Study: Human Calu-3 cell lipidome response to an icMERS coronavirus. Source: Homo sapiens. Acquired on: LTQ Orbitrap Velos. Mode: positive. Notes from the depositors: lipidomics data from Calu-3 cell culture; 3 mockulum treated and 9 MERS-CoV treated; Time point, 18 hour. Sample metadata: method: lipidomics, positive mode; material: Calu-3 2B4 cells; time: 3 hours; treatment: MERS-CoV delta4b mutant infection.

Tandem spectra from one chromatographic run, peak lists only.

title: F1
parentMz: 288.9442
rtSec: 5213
peaks:
  106.022: 100
  104.938: 69
  271.270: 62
  227.253: 33
  229.021: 28
  88.086: 18
  270.235: 17
  231.088: 11
  243.202: 11
  247.195: 11
  228.185: 9
  230.081: 8
  261.230: 8
  207.076: 7
  201.149: 7
  272.157: 6
  204.069: 6
  253.236: 5
  179.127: 5
  107.114: 4
  191.142: 4
  246.259: 4
  159.126: 3
  211.110: 3
  123.018: 3
  129.070: 3
  242.011: 2
  212.127: 2
  215.106: 2
  161.038: 2
  149.060: 2
  257.197: 2
  224.853: 2
  254.185: 2
  120.874: 2
  151.185: 1

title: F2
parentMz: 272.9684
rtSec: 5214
peaks:
  272.970: 100
  104.993: 36
  107.967: 25
  103.142: 23
  133.118: 22
  147.121: 21
  97.079: 21
  190.104: 20
  242.306: 19
  160.976: 18

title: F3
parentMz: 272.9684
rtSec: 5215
peaks:
  255.103: 100
  190.965: 58
  187.947: 40
  231.190: 30
  214.902: 27
  237.014: 26
  256.198: 26
  203.222: 22
  228.991: 20
  201.148: 16
  217.104: 15
  227.104: 11
  210.014: 10
  245.064: 10
  254.212: 9
  147.100: 9
  225.159: 8
  144.946: 8
  184.097: 8
  199.030: 8
  213.099: 7
  177.192: 7
  137.130: 7
  183.016: 7
  159.047: 6
  189.071: 6
  170.999: 6
  107.011: 6
  170.157: 6
  240.934: 6
  230.157: 6
  190.074: 5
  244.146: 5
  124.000: 5
  173.187: 5
  196.221: 4

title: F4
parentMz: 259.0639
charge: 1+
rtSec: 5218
peaks:
  217.077: 100
  241.120: 55
  156.885: 25
  199.167: 20
  242.218: 19
  240.159: 18
  177.067: 11
  163.140: 9
  201.096: 8
  215.186: 7
  223.113: 7
  161.137: 7
  149.121: 6
  216.202: 5
  138.011: 5
  185.924: 4
  200.220: 4
  185.197: 4
  214.172: 4
  212.178: 4
  171.138: 4
  218.036: 4
  174.041: 4
  203.245: 4
  159.081: 3
  147.075: 3
  123.092: 3
  76.045: 3
  188.226: 3
  173.115: 2
  90.037: 2
  167.124: 2
  202.170: 2
  213.254: 2
  114.955: 2
  158.118: 2

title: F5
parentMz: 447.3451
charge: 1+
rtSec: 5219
peaks:
  289.051: 100
  141.001: 88
  307.163: 34
  85.019: 29
  99.035: 23
  148.940: 12
  429.332: 8
  387.249: 4
  166.956: 3
  430.419: 2
  82.998: 2
  431.221: 2
  389.266: 2
  411.229: 1
  403.325: 1
  195.070: 1
  419.477: 1
  286.800: 1

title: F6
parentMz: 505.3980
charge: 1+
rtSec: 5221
peaks:
  487.485: 100
  496.781: 40
  445.374: 33
  488.395: 26
  447.264: 22
  423.089: 18
  469.507: 13
  417.472: 13
  486.835: 12
  463.397: 10
  459.518: 9
  443.533: 9
  461.436: 8
  433.388: 7
  497.473: 7
  448.332: 7
  403.266: 6
  423.913: 6
  431.332: 6
  421.342: 6
  446.316: 6
  419.743: 6
  379.359: 5
  489.718: 5
  340.969: 5
  275.267: 5
  375.387: 4
  323.142: 4
  434.718: 4
  460.366: 4
  422.436: 4
  357.355: 4
  462.352: 4
  366.015: 4
  393.331: 4
  279.235: 4

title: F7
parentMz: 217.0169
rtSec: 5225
peaks:
  157.038: 100
  199.096: 79
  173.088: 59
  155.037: 37
  176.042: 14
  175.035: 13
  198.216: 9
  111.067: 9
  158.108: 8
  199.936: 8
  173.867: 8
  115.070: 6
  129.067: 5
  114.058: 5
  127.112: 5
  67.016: 4
  147.050: 4
  172.146: 3
  188.215: 3
  120.936: 2
  189.990: 2
  109.015: 2
  125.081: 2
  146.087: 2
  133.141: 2
  143.024: 1
  118.886: 1
  85.010: 1
  90.027: 1
  93.096: 1
  140.016: 1
  161.151: 1
  160.015: 1

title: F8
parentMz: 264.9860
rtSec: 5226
peaks:
  222.977: 100
  264.987: 61
  223.978: 31
  221.993: 8
  224.979: 5
  247.242: 3
  247.972: 2
  241.987: 2
  251.982: 1
  97.101: 1

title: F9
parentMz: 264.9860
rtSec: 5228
peaks:
  247.209: 100
  246.216: 12
  205.118: 11
  207.116: 11
  223.169: 10
  137.047: 9
  237.182: 7
  177.172: 7
  229.182: 7
  111.029: 7
  220.751: 6
  149.146: 6
  248.292: 6
  109.081: 6
  219.175: 6
  163.154: 5
  123.041: 5
  151.163: 5
  222.082: 5
  191.215: 4
  125.018: 4
  95.086: 4
  135.106: 4
  204.136: 4
  183.164: 4
  181.021: 4
  208.115: 4
  81.053: 3
  165.169: 3
  139.170: 3
  105.025: 3
  169.063: 3
  206.095: 3
  121.101: 3
  167.149: 2
  203.113: 2

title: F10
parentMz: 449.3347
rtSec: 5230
peaks:
  179.026: 100
  149.023: 80
  389.231: 75
  109.101: 68
  95.085: 62
  123.117: 61
  287.161: 52
  200.007: 45
  99.998: 43
  101.066: 42
  252.935: 41
  389.314: 41
  97.064: 41
  105.091: 39

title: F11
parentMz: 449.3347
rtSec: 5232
peaks:
  431.383: 100
  389.142: 50
  291.205: 23
  140.989: 23
  290.154: 20
  391.097: 20
  432.345: 19
  142.063: 16
  289.294: 12
  143.026: 10
  392.204: 10
  85.079: 9
  309.216: 9
  375.286: 9
  367.229: 9
  308.219: 9
  361.399: 8
  413.296: 8
  407.245: 8
  307.150: 8
  403.328: 8
  433.317: 7
  347.159: 7
  387.366: 6
  364.130: 6
  390.133: 6
  335.278: 5
  365.201: 5
  266.997: 5
  99.045: 5
  265.000: 4
  279.245: 4
  86.045: 4
  295.228: 4
  319.175: 4
  440.777: 4

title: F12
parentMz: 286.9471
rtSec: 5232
peaks:
  104.992: 100
  177.067: 8
  205.044: 3
  204.956: 3
  224.964: 1

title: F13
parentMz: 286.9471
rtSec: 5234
peaks:
  104.943: 100
  269.237: 37
  229.101: 30
  205.021: 23
  227.075: 20
  268.231: 19
  270.227: 13
  155.100: 7
  177.019: 7
  245.161: 6
  244.074: 6
  183.225: 5
  242.255: 5
  163.061: 4
  173.060: 4
  126.987: 4
  212.151: 4
  165.138: 3
  231.259: 3
  186.131: 3
  254.278: 3
  241.266: 3
  181.065: 2
  159.201: 2
  128.993: 2
  180.202: 2
  225.099: 2
  137.100: 2
  209.157: 2
  151.078: 2
  138.936: 2
  174.064: 2
  191.128: 2
  226.158: 2
  186.995: 2
  246.047: 2

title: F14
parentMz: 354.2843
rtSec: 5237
peaks:
  102.996: 100
  175.016: 52
  337.225: 25
  336.186: 22
  294.137: 3
  295.175: 3
  319.281: 3
  272.066: 3
  296.180: 3
  267.087: 2
  269.158: 2
  318.297: 2
  308.291: 2
  222.150: 2
  297.188: 2
  273.061: 1
  276.134: 1
  266.157: 1
  237.152: 1
  338.251: 1
  310.241: 1
  280.231: 1
  205.072: 1
  270.139: 1
  312.141: 1
  320.298: 1

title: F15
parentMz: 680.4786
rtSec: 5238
peaks:
  662.638: 100
  663.563: 45
  620.486: 35
  624.584: 34
  622.687: 31
  595.229: 24
  623.569: 14
  599.327: 14
  645.440: 13
  596.084: 12
  495.340: 12
  644.469: 11
  534.471: 9
  564.406: 9
  661.499: 9
  606.480: 8
  608.615: 8
  523.488: 8
  568.541: 7
  604.494: 7
  637.680: 7
  598.289: 7
  249.226: 6
  429.500: 6
  525.582: 6
  621.603: 6
  421.426: 6
  603.352: 6
  309.372: 6
  636.397: 5
  569.843: 5
  451.449: 5
  510.304: 5
  448.448: 5
  330.394: 5
  371.293: 5

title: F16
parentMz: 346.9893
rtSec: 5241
peaks:
  329.179: 100
  287.158: 47
  305.010: 28
  289.108: 27
  330.168: 25
  319.290: 19
  303.203: 18
  264.997: 18
  187.023: 15
  261.931: 14
  286.291: 14
  301.199: 14
  328.257: 13
  311.220: 11
  259.188: 11
  288.322: 9
  275.139: 9
  191.190: 8
  209.013: 8
  207.151: 8
  221.083: 7
  108.973: 7
  203.139: 7
  161.184: 7
  269.157: 7
  263.290: 7
  285.179: 7
  243.104: 6
  246.211: 6
  245.085: 6
  149.091: 6
  137.025: 6
  247.027: 5
  193.106: 5
  179.183: 5
  124.997: 5

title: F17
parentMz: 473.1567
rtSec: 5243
peaks:
  417.218: 100
  195.036: 79
  237.082: 44
  361.157: 41
  103.075: 15
  104.992: 10
  116.968: 8
  296.941: 6
  399.190: 5
  227.040: 5
  411.312: 4
  157.161: 4
  205.834: 3
  200.873: 3
  92.080: 3

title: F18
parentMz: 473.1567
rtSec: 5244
peaks:
  237.016: 100
  417.219: 86
  455.423: 35
  413.356: 15
  454.381: 12
  415.184: 11
  391.173: 9
  456.359: 8
  194.951: 8
  388.108: 6
  412.407: 5
  385.227: 5
  429.372: 5
  437.311: 4
  287.112: 4
  341.244: 4
  445.444: 3
  399.287: 3
  414.407: 3
  288.975: 3
  363.080: 2
  431.357: 2
  411.334: 2
  313.205: 2
  303.199: 2
  369.093: 2
  427.391: 2
  237.766: 2
  311.220: 2
  221.150: 2
  401.300: 2
  319.219: 2
  389.094: 2
  367.286: 2
  359.356: 2
  361.357: 2

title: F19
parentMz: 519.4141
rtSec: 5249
peaks:
  501.477: 100
  459.237: 54
  461.353: 31
  502.368: 14
  434.215: 13
  437.208: 11
  431.326: 9
  457.449: 9
  510.716: 8
  475.408: 7
  460.313: 7
  477.326: 7
  255.240: 6
  405.303: 6
  445.348: 6
  462.281: 6
  473.530: 6
  355.210: 6
  387.297: 6
  407.216: 6
  484.485: 5
  371.250: 5
  435.122: 5
  347.365: 5
  359.242: 4
  403.424: 4
  443.478: 3
  383.350: 3
  401.317: 3
  381.313: 3
  379.193: 3
  478.224: 3
  489.430: 3
  349.252: 3
  395.284: 3
  423.467: 3

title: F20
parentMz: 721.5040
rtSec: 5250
peaks:
  184.073: 100
  400.996: 17
  185.077: 13
  472.884: 7
  580.530: 6
  207.960: 6
  627.362: 6
  369.015: 5
  451.094: 5
  266.723: 5
  176.889: 5
  389.429: 5
  684.724: 5
  441.242: 5
  155.072: 5
  310.997: 5
  403.302: 5
  431.436: 5
  108.843: 4
  177.974: 4
  90.868: 4
  608.473: 4
  179.816: 4

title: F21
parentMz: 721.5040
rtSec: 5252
peaks:
  703.699: 100
  661.561: 44
  663.578: 33
  704.660: 31
  639.609: 30
  702.521: 29
  184.021: 25
  633.586: 20
  636.608: 18
  685.290: 16
  533.304: 14
  635.552: 13
  647.537: 13
  643.567: 13
  397.175: 12
  660.711: 12
  713.023: 12
  662.678: 12
  638.943: 11
  677.380: 11
  623.492: 11
  678.576: 10
  549.463: 10
  659.964: 10
  485.408: 9
  437.145: 9
  616.322: 9
  686.306: 9
  664.537: 8
  689.457: 7
  637.544: 7
  577.036: 7
  393.339: 7
  535.343: 7
  681.015: 7
  441.247: 7

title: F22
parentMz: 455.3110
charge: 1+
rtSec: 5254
peaks:
  437.239: 100
  395.007: 42
  372.951: 39
  315.180: 28
  438.328: 27
  329.229: 20
  397.238: 20
  325.195: 17
  367.172: 15
  396.192: 14
  371.184: 13
  381.261: 11
  295.139: 11
  251.221: 10
  370.183: 10
  273.230: 9
  268.987: 9
  267.175: 9
  419.298: 9
  209.050: 8
  323.209: 8
  281.102: 7
  398.120: 7
  253.145: 6
  225.099: 6
  327.184: 6
  411.294: 5
  193.037: 5
  255.272: 5
  335.101: 5
  399.083: 5
  136.999: 5
  316.171: 5
  297.185: 5
  309.190: 5
  359.123: 5

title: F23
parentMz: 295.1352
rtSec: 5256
peaks:
  277.205: 100
  237.080: 29
  235.167: 22
  207.159: 14
  179.090: 13
  278.285: 11
  221.161: 11
  259.253: 8
  123.064: 7
  276.325: 7
  251.168: 6
  149.143: 6
  253.143: 6
  239.165: 5
  249.312: 5
  177.166: 5
  193.112: 4
  151.135: 4
  236.234: 4
  213.130: 4
  252.176: 3
  137.123: 3
  233.229: 3
  265.246: 2
  267.195: 2
  222.236: 2
  266.312: 2
  167.140: 2
  109.149: 2
  195.174: 2
  181.106: 2
  111.143: 2
  210.214: 2
  196.922: 2
  142.996: 2
  183.210: 2

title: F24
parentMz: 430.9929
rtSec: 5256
peaks:
  98.984: 100
  311.294: 83
  104.992: 39
  312.298: 15
  208.952: 15
  210.950: 8
  343.015: 5
  316.926: 5
  184.985: 4
  361.025: 3
  227.040: 3
  371.744: 2
  391.470: 2
  199.037: 2

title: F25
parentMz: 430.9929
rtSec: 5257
peaks:
  311.262: 100
  413.279: 80
  320.982: 66
  349.027: 44
  318.867: 38
  371.274: 38
  373.108: 37
  312.328: 24
  343.026: 19
  237.032: 16
  414.261: 14
  208.955: 13
  104.865: 13
  210.860: 12
  346.066: 12
  412.183: 10
  395.327: 10
  386.993: 9
  389.320: 9
  372.303: 9
  342.051: 8
  273.122: 6
  357.262: 6
  259.058: 6
  388.453: 6
  369.308: 6
  345.344: 5
  399.115: 5
  307.163: 5
  269.141: 4
  394.338: 4
  277.220: 4
  325.097: 4
  320.094: 4
  298.195: 4
  348.209: 4

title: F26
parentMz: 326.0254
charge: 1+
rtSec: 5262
peaks:
  266.987: 100
  224.979: 54
  223.995: 21
  267.011: 19
  98.984: 14
  266.005: 13
  249.974: 11
  267.993: 7
  233.036: 6
  163.034: 4
  174.992: 4
  153.069: 3
  216.989: 3
  197.078: 3
  251.046: 2
  253.140: 2
  183.023: 2
  133.086: 2
  162.997: 2
  104.992: 2
  141.996: 2
  267.155: 2
  267.960: 1
  245.149: 1
  123.041: 1
  222.993: 1
  152.061: 1
  269.089: 1
  229.100: 1
  181.084: 1
  95.085: 1

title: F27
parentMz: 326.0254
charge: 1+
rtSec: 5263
peaks:
  266.990: 100
  250.995: 40
  309.223: 33
  245.063: 20
  310.290: 11
  253.174: 10
  308.218: 9
  197.151: 8
  285.159: 8
  174.983: 7
  132.957: 7
  177.046: 7
  269.116: 7
  136.954: 6
  266.103: 4
  291.329: 4
  239.102: 4
  221.155: 4
  165.165: 4
  284.180: 4
  89.042: 4
  123.100: 4
  209.090: 3
  183.045: 3
  268.153: 3
  225.274: 3
  282.350: 3
  231.011: 2
  121.052: 2
  265.332: 2
  179.046: 2
  283.212: 2
  281.185: 2
  99.029: 2
  299.153: 2
  193.097: 2

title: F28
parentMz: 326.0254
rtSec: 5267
peaks:
  266.989: 100
  266.006: 44
  224.979: 18
  223.978: 4
  265.005: 2
  222.993: 2
  248.973: 1

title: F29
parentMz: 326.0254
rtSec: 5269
peaks:
  265.963: 100
  308.224: 54
  307.239: 41
  267.054: 33
  309.261: 17
  265.174: 16
  290.187: 10
  280.254: 10
  268.190: 8
  237.154: 7
  181.041: 6
  251.143: 5
  193.122: 5
  284.291: 5
  123.054: 5
  263.149: 4
  283.290: 4
  298.243: 4
  206.136: 4
  154.981: 4
  252.166: 3
  238.117: 3
  241.185: 3
  291.198: 3
  111.074: 3
  289.215: 3
  297.264: 3
  212.195: 2
  244.075: 2
  270.256: 2
  253.156: 2
  243.017: 2
  247.273: 2
  182.083: 2
  248.249: 2
  262.303: 2

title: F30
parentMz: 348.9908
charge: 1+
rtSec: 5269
peaks:
  184.986: 100
  104.992: 67
  288.982: 38
  109.100: 27
  289.141: 20
  331.250: 20
  164.920: 20
  142.940: 17
  207.963: 16
  191.095: 15
  320.990: 15
  177.149: 14
  213.052: 13
  331.221: 12
